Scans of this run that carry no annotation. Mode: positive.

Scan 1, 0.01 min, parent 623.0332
mz,intensity
289.944,6
329.958,4
331.955,10
351.960,8
353.955,4
393.971,22
395.965,4
413.977,14
415.972,13
455.988,18
457.982,7
475.994,22
477.990,40
478.990,5
540.007,100
541.010,10
558.018,34
623.034,96

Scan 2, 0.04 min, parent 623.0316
mz,intensity
125.993,4
287.948,4
289.943,6
331.952,11
351.960,9
353.956,5
393.970,20
413.977,14
415.972,12
455.988,18
457.983,6
475.993,23
477.990,40
478.988,4
540.007,95
541.010,10
558.017,31
623.032,100

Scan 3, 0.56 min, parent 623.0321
mz,intensity
269.937,5
289.942,7
291.940,6
331.952,11
351.959,9
393.971,23
395.966,5
413.976,14
415.972,15
455.987,19
457.983,7
475.993,21
477.989,40
478.990,5
540.007,100
541.007,12
558.017,34
623.032,98

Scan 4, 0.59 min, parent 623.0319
mz,intensity
287.947,5
289.944,6
331.953,12
351.960,8
353.955,5
393.969,24
413.976,12
415.973,13
455.987,18
457.985,6
475.993,24
477.990,38
478.990,5
540.006,100
541.010,11
558.016,33
559.019,5
623.033,93

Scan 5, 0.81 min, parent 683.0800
mz,intensity
227.176,1
241.085,2
258.104,2
289.948,1
310.097,2
373.958,2
439.142,2
451.904,2
455.984,2
475.990,1
478.002,4
540.005,10
622.031,100
623.032,17
624.034,2

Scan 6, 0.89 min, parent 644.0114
mz,intensity
223.992,6
368.929,6
391.942,6
412.995,6
535.202,6
602.017,13
644.016,100

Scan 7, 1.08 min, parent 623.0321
mz,intensity
289.940,7
329.960,5
331.952,13
351.958,8
353.954,5
393.971,23
395.967,5
413.976,13
415.972,14
455.988,23
457.981,7
475.994,23
477.989,41
478.991,4
540.005,100
541.006,12
558.018,38
623.032,96

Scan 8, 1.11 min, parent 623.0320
mz,intensity
287.948,5
289.943,7
290.927,5
331.954,13
351.958,8
353.956,6
393.970,21
413.976,16
415.972,14
455.987,22
457.983,6
475.993,22
477.990,40
478.989,5
540.006,100
541.008,11
558.015,32
623.031,94

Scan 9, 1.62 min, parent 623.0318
mz,intensity
269.939,4
287.947,4
289.943,6
331.953,10
351.959,9
353.957,5
393.970,22
413.979,13
415.972,14
455.987,16
457.984,6
475.992,24
477.989,39
478.983,5
540.006,100
541.008,12
558.017,35
623.032,98

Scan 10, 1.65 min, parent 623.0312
mz,intensity
287.948,4
289.944,7
331.952,12
351.960,12
353.956,5
393.970,26
395.964,5
413.977,15
415.973,15
455.987,20
457.984,7
475.994,26
477.989,39
478.992,4
540.005,100
541.010,11
558.017,35
623.032,96

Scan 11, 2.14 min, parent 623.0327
mz,intensity
289.942,7
331.954,10
351.960,9
373.964,5
393.969,27
395.965,5
413.975,13
415.971,16
455.986,19
457.983,7
475.993,24
477.988,39
478.984,5
540.005,100
541.006,12
558.015,36
559.016,6
623.032,99

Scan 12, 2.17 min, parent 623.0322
mz,intensity
289.944,6
291.938,5
331.954,15
351.960,10
353.956,6
373.963,6
393.972,23
413.977,16
415.973,16
455.986,20
457.983,8
475.992,24
477.990,47
540.005,100
541.007,12
558.019,33
559.018,5
623.032,98

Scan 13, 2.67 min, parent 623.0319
mz,intensity
269.938,5
289.941,6
290.929,5
331.952,12
351.959,9
353.959,5
393.970,23
413.975,14
415.971,15
455.987,22
457.983,6
475.992,24
477.988,41
478.987,6
540.005,91
541.008,10
558.016,32
623.031,100

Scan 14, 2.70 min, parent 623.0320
mz,intensity
269.937,5
289.940,8
290.926,5
291.936,5
331.953,13
351.960,8
393.970,23
413.976,16
415.972,14
455.988,20
457.983,6
475.993,24
477.988,37
478.984,6
540.006,100
541.011,12
558.017,36
623.033,94

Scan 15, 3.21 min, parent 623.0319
mz,intensity
269.936,6
287.948,6
289.944,7
331.954,12
351.959,7
353.956,6
393.969,19
413.976,15
415.972,13
455.986,19
457.986,7
475.994,21
477.989,38
478.988,5
540.006,94
541.008,12
558.016,34
623.031,100

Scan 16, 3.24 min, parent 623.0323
mz,intensity
287.950,5
289.944,6
329.958,5
331.954,11
351.959,9
393.971,24
395.965,5
413.977,15
415.973,16
455.987,19
457.985,7
475.994,24
477.990,43
478.989,5
540.006,99
541.010,11
558.018,37
623.032,100

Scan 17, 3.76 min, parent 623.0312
mz,intensity
287.943,5
289.941,7
331.952,13
351.958,8
353.955,7
393.970,25
413.975,14
415.971,12
455.984,22
457.985,7
475.993,23
477.989,42
478.985,6
540.006,100
541.008,13
558.016,33
559.017,5
623.032,86

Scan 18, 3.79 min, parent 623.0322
mz,intensity
287.947,5
289.941,6
331.951,10
351.959,9
353.955,5
373.965,5
393.969,20
395.966,5
413.975,14
415.971,12
455.987,18
457.980,5
475.994,21
477.989,38
540.006,97
541.009,12
558.017,33
623.032,100

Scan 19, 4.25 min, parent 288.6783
mz,intensity
95.061,6
110.073,93
111.072,5
116.074,26
138.066,4
166.063,4
178.137,21
179.139,4
183.151,7
194.117,6
201.013,3
206.127,14
211.147,5
223.156,100
224.159,14
229.163,4
251.151,44
252.150,7

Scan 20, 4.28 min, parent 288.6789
mz,intensity
110.073,100
111.077,10
116.072,34
138.066,4
139.072,2
155.094,3
178.133,36
179.139,4
183.150,8
190.018,2
204.128,2
206.131,13
207.132,3
223.156,88
224.157,10
234.123,3
251.150,57
252.152,8

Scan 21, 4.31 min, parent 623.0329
mz,intensity
287.948,5
289.944,7
331.953,10
333.949,4
351.959,9
353.954,6
393.971,20
413.975,13
415.972,13
455.987,20
457.983,5
475.993,24
477.989,36
478.989,5
540.005,100
541.007,11
558.017,31
623.032,93

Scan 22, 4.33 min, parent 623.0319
mz,intensity
269.938,4
289.943,7
329.960,5
331.955,11
351.958,7
393.971,22
395.968,5
413.977,12
415.973,12
455.988,22
457.984,6
475.994,27
477.990,36
478.987,5
540.006,100
541.008,13
558.015,32
623.032,88

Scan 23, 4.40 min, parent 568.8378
mz,intensity
129.101,3
133.063,6
159.081,3
198.130,3
201.121,3
212.108,5
213.086,18
226.117,11
226.155,4
230.114,100
231.115,9
329.182,5
339.143,3
339.198,10
340.198,4
467.267,3
468.243,9
471.254,3

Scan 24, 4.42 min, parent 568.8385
mz,intensity
115.091,4
129.106,5
133.065,4
181.138,4
183.146,4
184.106,4
186.126,4
197.130,5
213.088,16
226.118,37
230.113,100
231.117,20
243.132,4
276.151,3
329.190,3
339.203,18
468.247,20
567.301,3

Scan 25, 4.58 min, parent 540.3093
mz,intensity
126.055,6
129.102,6
141.104,6
155.121,9
183.112,10
183.140,6
195.108,8
200.139,46
201.135,13
211.145,6
215.138,100
216.141,9
228.133,9
280.199,7
308.195,10
391.237,6
409.244,8
537.303,6

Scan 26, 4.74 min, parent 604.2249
mz,intensity
181.097,5
183.094,22
184.076,64
185.080,7
186.121,5
198.124,5
211.146,5
227.122,7
229.097,100
229.158,10
230.094,13
241.081,7
243.127,5
244.137,6
255.113,11
259.093,17
283.103,8
380.105,6

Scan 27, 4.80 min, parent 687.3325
mz,intensity
116.073,10
147.074,8
212.102,11
213.108,13
217.083,17
217.118,9
229.122,10
229.156,100
230.156,15
244.129,9
288.119,12
309.149,9
350.125,8
440.250,25
443.255,8
534.224,11
622.025,21
623.027,14

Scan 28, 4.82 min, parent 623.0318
mz,intensity
287.947,5
289.943,7
329.959,5
331.955,13
351.960,9
373.964,6
393.970,22
395.966,5
413.975,13
415.974,16
455.987,18
457.987,6
475.992,24
477.989,40
540.006,100
541.009,12
558.016,32
623.032,92

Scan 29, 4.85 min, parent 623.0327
mz,intensity
289.942,6
331.954,11
351.959,9
353.958,6
393.969,20
395.965,4
413.977,15
415.972,12
455.987,20
457.985,5
475.993,22
477.989,34
478.984,5
540.006,96
541.008,13
558.016,35
559.021,5
623.033,100

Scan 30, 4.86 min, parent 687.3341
mz,intensity
167.083,7
189.085,6
212.101,20
217.082,22
229.155,100
230.158,14
288.124,11
309.143,6
314.147,7
343.203,7
440.250,28
472.210,6
534.224,15
535.225,4
619.271,5
622.021,6
623.027,6
647.303,7

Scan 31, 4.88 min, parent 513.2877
mz,intensity
120.081,15
143.162,5
171.152,30
195.114,12
199.146,10
209.088,7
217.132,18
227.109,9
245.115,100
246.121,13
342.180,25
358.211,11
359.207,8
375.242,6
427.268,11
455.264,25
456.266,5
472.291,10

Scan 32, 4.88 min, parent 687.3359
mz,intensity
147.075,7
167.082,9
212.102,12
217.083,18
229.155,100
230.154,7
288.120,8
325.181,6
343.203,6
440.251,21
441.251,6
463.231,5
534.218,15
535.219,5
569.253,5
587.248,5
623.031,8
647.303,5

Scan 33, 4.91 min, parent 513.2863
mz,intensity
120.081,22
148.061,8
171.154,18
172.150,8
195.113,7
199.142,13
209.094,7
217.130,8
227.101,14
245.114,100
246.114,8
342.183,31
343.189,9
358.214,12
427.268,13
428.282,10
455.264,36
472.295,12

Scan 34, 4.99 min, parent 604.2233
mz,intensity
102.056,8
148.062,7
159.098,7
181.062,7
183.092,9
184.077,51
188.073,8
191.085,6
229.097,100
230.097,11
241.084,7
243.104,7
243.127,5
255.111,8
266.130,5
305.053,5
457.181,7
466.152,5

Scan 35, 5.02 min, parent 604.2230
mz,intensity
120.082,9
171.078,9
183.094,17
184.079,40
185.078,8
188.068,7
191.107,7
201.123,11
213.107,9
229.096,100
230.093,9
243.132,9
282.202,8
285.128,7
307.941,7
326.926,7
356.213,7
583.322,8

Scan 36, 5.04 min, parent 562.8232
mz,intensity
120.081,23
171.151,60
199.110,59
199.145,30
209.093,21
217.133,25
227.103,100
229.115,34
229.153,14
245.127,22
326.170,18
342.179,49
344.183,78
358.216,21
425.214,15
455.263,54
456.262,21
472.292,26

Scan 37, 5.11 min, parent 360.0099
mz,intensity
135.057,5
301.072,100
302.078,31
319.079,5
323.053,16
337.204,6

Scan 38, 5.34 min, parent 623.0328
mz,intensity
287.949,6
289.944,6
331.955,11
351.960,9
353.956,5
393.969,24
395.966,6
413.974,14
415.970,15
455.986,20
457.983,7
475.992,23
477.987,46
478.985,6
540.005,100
541.005,13
558.018,30
623.030,98

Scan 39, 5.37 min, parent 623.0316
mz,intensity
245.936,5
289.943,8
291.940,6
331.953,14
333.951,6
351.959,8
373.964,5
393.970,24
413.976,13
415.972,16
455.987,19
457.984,8
475.993,22
477.990,37
540.005,100
541.010,14
558.016,33
623.032,98

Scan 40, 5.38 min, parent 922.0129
mz,intensity
121.031,4
197.049,5
204.092,4
216.100,5
229.157,16
230.113,8
231.123,4
245.116,4
269.121,4
274.093,16
292.100,6
440.253,5
545.285,4
571.922,4
644.021,3
751.765,4
790.354,4
922.015,100

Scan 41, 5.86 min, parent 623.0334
mz,intensity
287.946,5
289.942,7
331.954,13
333.949,5
351.960,11
353.954,5
373.965,4
393.972,22
413.978,14
415.972,14
455.987,19
457.981,8
475.993,24
477.988,38
540.007,100
541.006,12
558.017,37
623.032,97

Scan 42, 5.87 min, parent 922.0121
mz,intensity
118.093,4
138.053,5
152.061,5
186.076,5
186.127,5
203.108,5
217.113,5
229.152,4
230.115,6
245.115,7
261.127,4
274.095,10
275.090,7
342.191,4
360.205,4
411.180,5
544.271,8
922.010,100

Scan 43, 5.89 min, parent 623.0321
mz,intensity
269.937,7
287.947,5
289.944,9
291.939,7
331.953,12
351.962,8
353.956,6
393.971,26
413.976,13
415.971,14
455.987,21
457.982,7
475.994,27
477.988,36
540.007,100
541.007,12
558.016,37
623.032,90

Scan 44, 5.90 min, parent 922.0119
mz,intensity
112.043,3
116.074,3
136.079,5
138.055,8
186.078,3
186.121,3
203.105,4
204.087,8
229.119,4
229.155,10
230.119,7
231.114,4
245.116,3
274.091,19
292.101,7
496.181,3
544.271,8
922.010,100

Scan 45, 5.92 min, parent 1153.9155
mz,intensity
138.060,8
186.074,12
204.087,42
245.113,100
246.117,13
274.093,70
292.099,45
293.108,11
294.102,9
366.153,13
495.183,21
544.239,10
583.323,22
584.326,8
653.368,32
657.245,14
827.424,20
828.434,15

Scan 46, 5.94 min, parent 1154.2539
mz,intensity
167.042,7
186.081,8
204.086,32
245.114,100
274.091,55
275.099,8
292.101,41
293.108,7
366.148,8
495.181,15
544.261,16
583.324,16
584.330,7
653.363,11
653.387,12
657.247,8
827.429,14
828.451,7

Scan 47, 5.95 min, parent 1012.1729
mz,intensity
167.034,13
200.143,11
204.088,20
205.093,9
215.140,15
229.155,22
244.132,9
245.116,53
274.091,100
276.106,8
292.103,54
293.114,12
453.252,8
544.274,18
583.322,17
584.311,9
827.428,18
828.438,14

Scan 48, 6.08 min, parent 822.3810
mz,intensity
167.033,8
179.035,11
186.080,12
197.044,10
204.088,24
229.156,24
230.115,6
244.128,11
256.081,8
262.102,6
274.092,100
275.094,18
292.100,32
383.226,37
627.357,7
628.341,6
644.027,7
728.389,7

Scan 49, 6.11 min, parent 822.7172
mz,intensity
167.032,13
168.064,16
186.079,24
196.060,11
197.043,11
204.088,50
214.074,11
229.152,40
244.128,12
274.093,100
275.098,23
292.102,45
383.231,53
495.173,14
544.266,9
627.344,13
644.021,11
791.420,18

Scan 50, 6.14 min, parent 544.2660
mz,intensity
120.082,6
155.085,12
183.107,6
227.101,6
230.107,7
242.055,5
256.129,6
305.151,6
331.106,6
412.129,6
463.082,6
500.187,6
544.268,100

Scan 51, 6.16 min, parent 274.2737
mz,intensity
102.091,2
106.088,5
129.072,1
130.066,2
130.929,1
156.083,3
159.090,1
168.082,1
168.943,1
183.089,1
184.077,13
198.056,1
202.087,5
203.086,2
230.245,3
256.261,20
257.265,5
274.273,100

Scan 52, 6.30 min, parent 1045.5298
mz,intensity
197.044,15
204.089,32
227.105,14
229.147,9
274.092,100
292.104,79
293.108,8
342.178,8
344.182,56
345.177,14
366.135,12
440.248,11
495.184,18
544.270,21
545.264,10
583.321,14
926.496,21
927.484,9

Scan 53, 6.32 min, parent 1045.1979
mz,intensity
167.034,8
186.081,11
204.084,21
227.107,16
229.119,13
245.112,11
256.081,8
274.091,100
292.103,45
344.178,47
345.186,11
472.261,9
495.185,12
544.257,11
583.315,18
657.237,7
926.496,16
927.496,9

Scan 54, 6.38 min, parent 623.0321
mz,intensity
289.944,6
291.938,5
329.961,5
331.953,14
351.960,8
393.969,21
413.977,13
415.972,18
455.986,19
457.984,5
475.995,24
477.989,39
478.986,6
540.006,100
541.008,13
558.018,33
559.016,5
623.031,97

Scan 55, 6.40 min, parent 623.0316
mz,intensity
269.935,5
289.944,7
290.926,5
331.953,10
351.962,8
353.954,5
393.970,20
413.977,15
415.974,13
455.988,19
457.981,5
475.992,24
477.989,38
478.989,5
540.007,100
541.008,10
558.016,32
623.032,96

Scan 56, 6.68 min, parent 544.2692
mz,intensity
175.073,5
225.097,5
233.098,5
265.106,7
266.100,5
311.144,5
340.063,5
354.158,5
364.241,6
369.208,5
500.006,5
524.184,5
544.271,100

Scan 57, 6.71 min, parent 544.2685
mz,intensity
155.081,4
162.033,4
184.069,4
225.095,4
253.150,4
324.121,3
371.182,3
384.708,3
398.168,5
419.189,4
423.118,4
424.469,3
542.259,4
544.265,100

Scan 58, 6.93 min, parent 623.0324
mz,intensity
287.947,4
291.937,5
292.926,4
331.955,9
351.958,9
373.961,4
393.969,19
413.976,12
415.972,13
455.987,20
457.983,4
475.993,20
477.990,41
540.006,95
541.007,11
558.017,30
559.017,4
623.032,100

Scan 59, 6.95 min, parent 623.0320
mz,intensity
289.941,8
290.928,5
331.952,16
333.947,6
351.959,8
353.956,6
393.970,28
395.965,6
413.977,15
415.971,17
455.988,20
457.984,8
475.995,22
477.988,42
540.005,100
541.010,13
558.016,35
623.032,96

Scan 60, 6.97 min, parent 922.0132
mz,intensity
173.126,6
194.112,4
197.055,4
212.098,4
215.058,4
229.151,4
274.085,4
286.097,4
292.110,5
344.129,4
461.244,4
528.231,4
544.267,15
673.308,4
681.798,4
743.263,4
789.984,5
922.008,100

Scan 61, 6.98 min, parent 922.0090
mz,intensity
120.084,6
171.070,6
201.118,5
227.106,5
229.157,11
230.114,12
231.120,5
245.116,5
292.101,10
360.003,5
398.204,6
430.727,5
544.269,21
554.285,6
584.191,5
596.198,5
789.970,5
922.009,100

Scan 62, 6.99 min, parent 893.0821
mz,intensity
166.055,9
186.076,14
197.045,11
204.088,52
215.057,10
230.113,65
256.081,22
274.091,100
277.119,9
292.102,36
344.164,13
366.135,9
522.273,9
544.260,14
594.322,20
653.365,8
728.402,11
839.461,12

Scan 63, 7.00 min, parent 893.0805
mz,intensity
126.054,10
138.057,10
167.035,22
186.079,23
197.045,13
204.086,32
229.151,15
230.114,57
256.079,12
274.092,100
275.090,15
292.106,25
293.107,11
365.215,12
544.262,17
594.318,18
609.339,9
839.456,13

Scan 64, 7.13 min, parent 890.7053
mz,intensity
183.148,10
186.076,13
196.065,8
204.086,26
215.058,8
229.160,8
230.110,53
233.130,7
274.091,100
275.098,19
292.102,37
344.183,12
365.220,13
504.230,8
544.267,10
583.320,8
594.330,7
728.397,11

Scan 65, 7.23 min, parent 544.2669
mz,intensity
123.053,2
147.074,3
235.111,2
238.052,2
285.093,2
322.134,2
375.121,2
436.138,2
493.996,4
542.251,3
544.268,100

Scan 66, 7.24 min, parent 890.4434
mz,intensity
121.027,7
167.032,9
168.068,7
204.087,51
213.089,8
229.153,16
230.115,32
231.117,8
274.092,100
275.099,10
276.093,7
292.102,35
344.183,17
365.217,18
544.268,18
545.262,15
584.318,8
657.230,7

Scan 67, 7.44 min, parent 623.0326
mz,intensity
204.974,5
287.946,6
289.943,7
329.957,6
331.955,11
351.959,7
393.969,21
413.976,15
415.973,13
455.986,18
457.982,8
475.992,27
477.990,45
478.989,5
540.005,100
541.007,11
558.015,40
623.033,93

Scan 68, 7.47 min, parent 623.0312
mz,intensity
287.945,4
289.942,7
291.938,5
331.954,13
351.959,9
353.953,5
393.969,19
395.966,6
413.975,16
415.968,12
455.987,21
457.983,4
475.993,21
477.988,39
540.007,100
541.007,12
558.015,29
623.033,92

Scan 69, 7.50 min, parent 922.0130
mz,intensity
140.071,4
143.089,5
187.110,6
227.085,4
229.155,15
245.111,8
274.086,6
356.162,6
505.285,5
544.273,21
545.272,13
622.021,4
680.249,4
689.242,4
697.305,5
814.388,6
817.434,5
922.017,100

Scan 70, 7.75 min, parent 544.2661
mz,intensity
130.108,4
161.089,3
213.086,2
227.060,2
229.050,2
241.024,2
242.003,2
258.134,3
289.019,3
291.148,2
299.056,2
307.061,3
336.117,5
351.233,3
506.205,2
544.271,100

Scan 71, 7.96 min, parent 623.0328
mz,intensity
290.930,5
329.959,6
331.954,13
351.957,7
353.956,5
391.971,5
393.970,20
413.978,16
415.973,14
455.987,19
457.984,7
475.995,27
477.990,38
478.987,7
540.006,100
541.007,15
558.015,29
623.032,93

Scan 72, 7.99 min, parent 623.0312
mz,intensity
125.991,5
289.943,8
291.937,5
331.955,17
351.960,8
353.959,7
373.963,5
393.971,26
413.976,16
415.973,18
455.986,25
457.981,5
475.993,27
477.990,40
540.007,100
541.009,12
558.017,36
623.033,98

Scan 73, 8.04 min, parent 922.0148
mz,intensity
140.069,4
205.078,5
250.226,6
299.011,4
336.109,4
346.077,4
350.133,6
464.093,4
464.272,4
544.269,16
546.282,5
789.993,4
922.013,100

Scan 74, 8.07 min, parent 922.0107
mz,intensity
222.115,3
229.159,5
233.135,3
245.117,4
280.122,3
365.068,4
408.049,3
428.212,3
439.170,3
522.281,4
544.266,22
545.261,11
546.260,3
590.252,3
724.219,3
801.674,3
922.013,100

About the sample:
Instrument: maXis
Run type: blank
Method: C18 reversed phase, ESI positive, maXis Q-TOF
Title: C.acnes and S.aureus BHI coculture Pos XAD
